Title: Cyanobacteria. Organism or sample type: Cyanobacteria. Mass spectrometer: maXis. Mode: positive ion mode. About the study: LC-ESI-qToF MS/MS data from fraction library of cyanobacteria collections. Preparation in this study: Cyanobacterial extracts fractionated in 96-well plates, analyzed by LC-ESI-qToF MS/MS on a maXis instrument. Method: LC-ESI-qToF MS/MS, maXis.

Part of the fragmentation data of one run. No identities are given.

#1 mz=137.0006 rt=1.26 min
<peaks>
97.9935(4844)
106.9981(10000)
108.0197(722)
108.9941(745)
109.0079(745)
114.9861(1722)
116.0040(6333)
124.0207(710)
125.0099(1385)
134.9763(1770)
</peaks>

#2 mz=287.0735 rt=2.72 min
<peaks>
163.0798(750)
193.0443(1353)
195.0322(716)
209.1144(6694)
211.0879(864)
213.0353(841)
267.0738(955)
276.0772(1057)
285.1013(1614)
287.0738(10000)
</peaks>

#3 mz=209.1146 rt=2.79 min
<peaks>
147.0789(179)
151.0730(387)
161.0973(172)
175.0754(179)
185.0521(170)
189.1215(222)
191.1013(1045)
192.1001(208)
207.0983(239)
209.1143(10000)
</peaks>

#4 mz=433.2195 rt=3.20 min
<peaks>
204.0934(1099)
253.1715(1155)
293.1392(1231)
306.1482(1439)
329.1333(1534)
341.1733(1136)
353.1689(1326)
357.1987(1345)
431.1996(1742)
433.2144(10000)
</peaks>

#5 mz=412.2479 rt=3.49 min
<peaks>
122.0553(1379)
198.0536(2264)
212.0748(1437)
269.1425(1306)
310.1414(1523)
313.1747(1132)
365.1176(1132)
397.1958(1626)
409.2143(1582)
412.2481(10000)
</peaks>

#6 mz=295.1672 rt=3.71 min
<peaks>
105.0696(372)
131.0866(264)
144.0439(231)
145.0462(261)
160.1291(211)
181.0974(264)
219.0972(206)
279.1729(322)
293.2120(208)
295.1662(10000)
</peaks>

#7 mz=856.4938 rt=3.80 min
<peaks>
145.1054(906)
159.0785(1013)
176.0864(817)
277.1596(923)
437.1926(10000)
438.1953(4619)
442.2876(1136)
443.2076(888)
458.5358(977)
496.0861(888)
</peaks>

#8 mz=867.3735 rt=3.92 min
<peaks>
339.7303(230)
355.8273(251)
373.1153(284)
437.1869(1660)
438.1921(518)
453.1668(10000)
454.1708(2917)
455.1667(1044)
456.1818(288)
658.2613(230)
</peaks>

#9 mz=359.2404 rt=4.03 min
<peaks>
117.0659(51)
145.0994(64)
155.0797(52)
261.1492(51)
339.1933(66)
343.2222(67)
357.2032(1398)
359.2413(10000)
</peaks>

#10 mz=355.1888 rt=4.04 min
<peaks>
103.0739(7563)
131.0763(3269)
133.0824(3718)
148.9912(3911)
231.1373(3462)
257.9701(3462)
338.1804(3333)
339.9066(3398)
353.1681(3845)
355.1853(10000)
</peaks>

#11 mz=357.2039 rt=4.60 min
<peaks>
133.1019(1820)
201.1616(1268)
219.0890(1119)
229.1237(985)
243.1329(1335)
289.1089(1152)
341.2188(1085)
355.1881(8032)
355.2823(1736)
357.2044(10000)
</peaks>

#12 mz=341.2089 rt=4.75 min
<peaks>
115.8886(424)
145.1077(392)
213.1574(374)
255.0626(361)
256.0394(392)
301.2157(468)
323.1951(1025)
328.9614(361)
339.1905(449)
341.2078(10000)
</peaks>

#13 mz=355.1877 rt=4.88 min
<peaks>
154.8143(859)
185.0802(933)
187.0312(1748)
277.1722(785)
288.9179(948)
290.8161(785)
325.1241(785)
327.1874(815)
353.1730(1422)
355.1843(10000)
</peaks>

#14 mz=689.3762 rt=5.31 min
<peaks>
311.1613(2328)
312.1648(1118)
339.1923(1743)
340.1941(1948)
355.1537(1395)
357.2024(10000)
358.2060(1621)
373.1710(1661)
374.1680(769)
689.3726(1241)
</peaks>

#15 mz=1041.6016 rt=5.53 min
<peaks>
235.0625(2820)
253.0731(2876)
355.1541(10000)
356.1609(4395)
371.1508(1990)
373.1676(7231)
379.1823(1953)
391.1749(2405)
539.2665(1990)
551.2616(2549)
</peaks>

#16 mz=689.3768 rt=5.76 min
<peaks>
130.9992(964)
167.0668(1146)
191.0665(3108)
269.1470(964)
273.1850(964)
339.1913(2273)
355.1537(1200)
357.2038(10000)
358.2033(3018)
373.1654(1509)
</peaks>

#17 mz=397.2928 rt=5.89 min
<peaks>
253.1771(877)
254.1835(1342)
271.1904(1001)
295.1851(1858)
311.1324(1445)
313.1472(846)
379.2827(2271)
381.2062(867)
395.3077(1238)
397.2914(10000)
</peaks>

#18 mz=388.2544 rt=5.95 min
<peaks>
131.0831(2500)
192.1491(2083)
227.1481(2339)
231.1100(1667)
231.1463(1795)
301.1092(1955)
365.0625(1634)
385.2343(2244)
386.2402(5095)
388.2504(10000)
</peaks>

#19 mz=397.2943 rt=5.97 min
<peaks>
225.1474(1006)
269.1562(729)
283.1903(1396)
295.1878(6548)
296.1907(1943)
329.1411(928)
355.1603(633)
373.1771(720)
379.2794(1266)
397.2915(10000)
</peaks>

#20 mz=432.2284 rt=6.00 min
<peaks>
280.2634(762)
304.6984(777)
315.1044(748)
365.2874(792)
366.2203(718)
387.2377(733)
414.3131(748)
429.1293(762)
429.2356(748)
432.2289(10000)
</peaks>

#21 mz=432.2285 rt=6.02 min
<peaks>
133.0618(465)
195.0655(554)
277.7266(465)
287.2065(447)
288.2430(465)
319.0774(545)
334.2027(527)
387.1748(536)
396.2389(465)
432.2285(10000)
</peaks>

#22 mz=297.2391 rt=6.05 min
<peaks>
66.0465(933)
93.0849(995)
117.0678(824)
125.1003(933)
169.1021(1462)
183.1170(824)
215.9239(824)
277.2180(1384)
295.2210(1135)
297.2390(10000)
</peaks>

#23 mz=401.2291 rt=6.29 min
<peaks>
153.0217(1754)
205.0728(1321)
221.0450(1731)
239.0543(2028)
301.1375(1754)
321.2512(1412)
357.1698(2551)
399.1898(1777)
399.2656(2096)
401.2274(10000)
</peaks>

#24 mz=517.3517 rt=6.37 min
<peaks>
119.0854(1014)
128.0633(854)
149.1251(854)
276.1204(854)
303.1024(997)
313.1185(1032)
340.6964(1139)
473.1635(1050)
514.2145(872)
517.3500(10000)
</peaks>

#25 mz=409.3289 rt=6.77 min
<peaks>
229.1111(1196)
255.8834(1157)
298.1805(1082)
311.2533(10000)
312.2565(3245)
313.2714(1177)
355.1855(987)
389.1546(930)
393.3791(987)
409.3253(3074)
</peaks>

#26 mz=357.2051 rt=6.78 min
<peaks>
151.0386(416)
152.0431(326)
153.0610(298)
219.1619(279)
279.1641(383)
315.1424(269)
320.8746(312)
341.2028(406)
355.2810(10000)
357.2025(2542)
</peaks>

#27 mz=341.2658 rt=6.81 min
<peaks>
69.0035(783)
130.0777(865)
131.0830(1240)
149.1004(767)
152.0605(832)
201.1243(848)
227.1929(815)
301.0605(848)
339.2581(1224)
341.2626(10000)
</peaks>

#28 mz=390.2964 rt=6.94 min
<peaks>
175.1102(841)
216.0965(948)
242.7818(894)
261.2048(2700)
262.1827(1252)
293.1834(930)
311.2551(10000)
312.2569(3311)
317.2199(894)
390.3008(1216)
</peaks>

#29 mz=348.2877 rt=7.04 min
<peaks>
105.0717(821)
153.0538(714)
166.9840(745)
300.1700(775)
306.2250(821)
315.1694(1216)
329.2493(1838)
330.8595(745)
346.2316(1064)
348.2845(10000)
</peaks>

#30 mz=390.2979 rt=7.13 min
<peaks>
206.1536(484)
235.0729(467)
262.1737(1121)
311.2543(10000)
312.2572(1121)
321.1813(858)
325.2652(475)
343.1512(518)
372.2844(747)
388.2384(492)
</peaks>
